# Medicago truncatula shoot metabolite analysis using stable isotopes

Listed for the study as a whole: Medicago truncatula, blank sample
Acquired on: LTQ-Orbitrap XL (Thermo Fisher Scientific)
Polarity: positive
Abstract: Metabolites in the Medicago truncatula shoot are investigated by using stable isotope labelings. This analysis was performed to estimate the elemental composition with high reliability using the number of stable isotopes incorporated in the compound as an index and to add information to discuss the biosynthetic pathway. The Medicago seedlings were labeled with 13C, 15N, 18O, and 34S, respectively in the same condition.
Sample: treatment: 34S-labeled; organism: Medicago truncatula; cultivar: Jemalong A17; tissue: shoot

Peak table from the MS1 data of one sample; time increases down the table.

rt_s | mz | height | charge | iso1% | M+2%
1369 | 414.270 | 1.2e5 | - | - | -
1369 | 401.132 | 9.8e4 | - | - | -
1371 | 697.309 | 5.8e5 | 1 | 35 | -
1371 | 395.192 | 5.4e5 | 1 | 16 | -
1371 | 417.173 | 1.2e5 | - | - | -
1371 | 184.003 | 1.1e5 | - | - | -
1371 | 377.181 | 1.0e5 | 1 | 21 | -
1373 | 609.219 | 6.0e5 | 1 | 27 | -
1373 | 626.245 | 5.3e5 | 1 | 31 | -
1373 | 631.201 | 2.2e5 | 1 | 28 | -
1373 | 324.086 | 1.5e5 | - | - | -
1373 | 347.149 | 1.3e5 | - | - | -
1373 | 219.102 | 1.2e5 | - | - | -
1375 | 933.374 | 2.9e5 | 1 | 41 | -
1375 | 605.318 | 2.0e5 | 1 | 29 | -
1375 | 564.196 | 1.5e5 | 1 | 28 | -
1375 | 697.273 | 1.2e5 | - | - | -
1377 | 438.234 | 5.7e5 | 1 | 21 | -
1377 | 375.166 | 4.9e5 | 1 | 21 | -
1377 | 505.135 | 4.3e5 | 1 | 25 | -
1377 | 145.122 | 4.3e5 | - | - | -
1377 | 699.288 | 3.9e5 | 1 | 38 | -
1377 | 431.123 | 2.3e5 | 1 | 16 | -
1377 | 667.299 | 1.4e5 | 1 | 42 | -
1377 | 431.132 | 1.2e5 | - | - | -
1377 | 412.150 | 1.1e5 | - | - | -
1377 | 236.578 | 1.1e5 | 2 | 25 | -
1377 | 109.101 | 1.0e5 | - | - | -
1379 | 535.237 | 1.1e5 | - | - | -
1379 | 314.139 | 1.1e5 | - | - | -
1379 | 651.267 | 1.1e5 | 1 | 32 | -
1381 | 274.623 | 4.1e5 | 2 | 22 | -
1381 | 105.091 | 3.5e5 | - | - | -
1381 | 323.207 | 3.1e5 | 1 | 12 | -
1381 | 954.550 | 2.7e5 | - | - | -
1381 | 267.144 | 2.5e5 | - | - | -
1381 | 329.160 | 2.5e5 | - | - | -
1381 | 488.239 | 2.3e5 | - | - | -
1381 | 553.218 | 1.5e5 | - | - | -
1381 | 347.170 | 1.5e5 | - | - | -
1381 | 167.107 | 1.2e5 | - | - | -
1381 | 213.576 | 9.9e4 | - | - | -
1383 | 813.188 | 3.0e5 | 1 | 42 | -
1383 | 248.113 | 2.0e5 | - | - | -
1383 | 433.241 | 1.8e5 | - | - | -
1383 | 535.145 | 1.3e5 | - | - | -
1385 | 321.145 | 1.3e5 | - | - | -
1387 | 430.171 | 2.4e5 | - | - | -
1387 | 619.203 | 1.8e5 | - | - | -
1387 | 395.134 | 1.6e5 | - | - | -
1387 | 654.240 | 1.5e5 | - | - | -
1387 | 1135.555 | 1.1e5 | 1 | 61 | -
1387 | 435.127 | 1.1e5 | - | - | -
1389 | 182.190 | 6.3e5 | 1 | 15 | -
1389 | 422.229 | 4.5e5 | 1 | 21 | -
1389 | 399.153 | 3.3e5 | 1 | 24 | -
1389 | 377.171 | 2.3e5 | - | - | -
1389 | 489.231 | 1.0e5 | - | - | -
1391 | 216.065 | 6.8e5 | 2 | 20 | -
1391 | 438.234 | 6.4e5 | 1 | 22 | -
1391 | 145.122 | 6.0e5 | 1 | 10 | -
1391 | 665.282 | 5.4e5 | 1 | 38 | 10
1391 | 375.165 | 4.3e5 | 1 | 17 | -
1391 | 357.155 | 2.4e5 | 1 | 19 | -
1391 | 791.322 | 2.1e5 | 1 | 41 | -
1391 | 431.123 | 1.8e5 | - | - | -
1391 | 236.578 | 1.7e5 | - | - | -
1391 | 412.150 | 1.3e5 | - | - | -
1391 | 109.101 | 1.1e5 | - | - | -
1391 | 394.198 | 1.1e5 | - | - | -
1391 | 127.112 | 1.1e5 | - | - | -
1391 | 802.372 | 1.1e5 | - | - | -
1391 | 521.333 | 1.0e5 | 1 | 29 | -
1391 | 431.132 | 9.7e4 | - | - | -
1393 | 622.271 | 4.6e5 | 1 | 30 | -
1393 | 207.138 | 2.6e5 | - | - | -
1393 | 711.288 | 1.6e5 | 1 | 42 | -
1393 | 627.227 | 1.6e5 | 1 | 28 | -
1393 | 940.370 | 1.5e5 | - | - | -
1393 | 662.324 | 1.5e5 | 1 | 34 | -
1393 | 225.149 | 1.4e5 | 1 | 20 | -
1393 | 548.201 | 1.0e5 | 1 | 33 | -
1394 | 555.265 | 3.4e5 | 1 | 25 | -
1394 | 354.176 | 2.8e5 | 1 | 16 | -
1394 | 572.292 | 2.2e5 | 1 | 21 | -
1394 | 359.132 | 1.9e5 | 1 | 13 | -
1394 | 683.313 | 1.6e5 | - | - | -
1394 | 493.169 | 1.6e5 | 1 | 24 | -
1394 | 341.139 | 1.3e5 | - | - | -
1394 | 391.197 | 1.2e5 | 1 | 22 | -
1394 | 208.565 | 1.2e5 | - | - | -
1394 | 566.227 | 1.1e5 | - | - | -
1394 | 896.265 | 1.1e5 | 1 | 48 | -
1394 | 445.171 | 9.9e4 | - | - | -
1396 | 538.229 | 1.1e5 | - | - | -
1401 | 102.034 | 4.0e5 | - | - | -
1401 | 203.121 | 1.5e5 | - | - | -
1402 | 395.192 | 6.0e5 | 1 | 19 | -
1402 | 589.192 | 4.2e5 | 1 | 31 | -
1402 | 624.229 | 3.2e5 | 1 | 29 | -
